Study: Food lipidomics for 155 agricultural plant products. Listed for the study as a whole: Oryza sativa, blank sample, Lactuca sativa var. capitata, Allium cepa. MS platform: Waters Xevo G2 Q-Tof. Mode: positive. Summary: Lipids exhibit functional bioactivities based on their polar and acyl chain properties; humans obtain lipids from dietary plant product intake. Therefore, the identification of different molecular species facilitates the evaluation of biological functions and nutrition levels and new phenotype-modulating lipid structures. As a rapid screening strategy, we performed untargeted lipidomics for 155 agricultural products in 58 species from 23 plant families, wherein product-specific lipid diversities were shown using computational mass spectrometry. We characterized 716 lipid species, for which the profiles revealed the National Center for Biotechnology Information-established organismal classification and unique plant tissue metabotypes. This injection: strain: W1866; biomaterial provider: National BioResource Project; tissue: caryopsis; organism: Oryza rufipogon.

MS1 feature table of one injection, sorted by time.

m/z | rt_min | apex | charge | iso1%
205.0890 | 14.39 | 7.3e2 | - | -
139.0516 | 14.39 | 1.0e3 | - | -
185.0815 | 14.39 | 6.6e2 | - | -
274.1609 | 14.40 | 9.9e2 | - | -
251.1741 | 14.40 | 6.3e2 | - | -
195.1195 | 14.40 | 6.5e2 | - | -
179.1055 | 14.41 | 9.7e2 | - | -
211.0952 | 14.41 | 8.8e2 | - | -
243.1219 | 14.41 | 6.7e2 | - | -
229.1413 | 14.42 | 1.3e3 | - | -
246.1684 | 14.42 | 8.7e2 | - | -
231.1258 | 14.42 | 8.1e2 | - | -
279.1591 | 14.42 | 1.3e3 | - | -
255.1266 | 14.42 | 1.0e3 | - | -
261.1461 | 14.42 | 8.1e2 | - | -
237.1505 | 14.42 | 5.9e2 | - | -
213.1516 | 14.43 | 8.5e2 | - | -
239.1274 | 14.43 | 8.4e2 | - | -
269.2501 | 14.43 | 6.8e2 | - | -
229.1028 | 14.43 | 6.1e2 | - | -
190.9596 | 14.43 | 1.1e3 | - | -
244.1592 | 14.43 | 1.0e3 | - | -
318.1841 | 14.43 | 8.3e2 | - | -
134.1183 | 14.43 | 6.4e2 | - | -
195.1050 | 14.43 | 6.4e2 | - | -
193.1228 | 14.43 | 5.9e2 | - | -
123.0781 | 14.43 | 1.0e3 | - | -
318.1953 | 14.43 | 9.8e2 | - | -
139.0416 | 14.43 | 9.1e2 | - | -
153.0882 | 14.43 | 8.5e2 | - | -
181.1236 | 14.43 | 6.0e2 | - | -
245.1366 | 14.44 | 1.3e3 | - | -
195.1024 | 14.44 | 9.8e2 | - | -
115.0770 | 14.44 | 7.4e2 | - | -
279.1618 | 14.44 | 1.1e3 | - | -
171.1011 | 14.44 | 8.5e2 | - | -
113.0614 | 14.44 | 6.5e2 | - | -
267.1610 | 14.45 | 7.4e2 | - | -
149.0239 | 14.46 | 9.3e2 | - | -
271.1541 | 14.46 | 7.1e2 | - | -
215.1294 | 14.46 | 6.9e2 | - | -
205.0618 | 14.46 | 6.1e2 | - | -
262.1663 | 14.46 | 8.9e2 | - | -
246.1719 | 14.46 | 6.9e2 | - | -
251.1666 | 14.46 | 6.2e2 | - | -
119.0914 | 14.47 | 8.2e2 | - | -
139.0481 | 14.47 | 7.4e2 | - | -
241.1430 | 14.48 | 9.0e2 | - | -
101.0594 | 14.48 | 8.6e2 | - | -
255.1928 | 14.48 | 6.8e2 | - | -
243.1304 | 14.49 | 6.0e2 | - | -
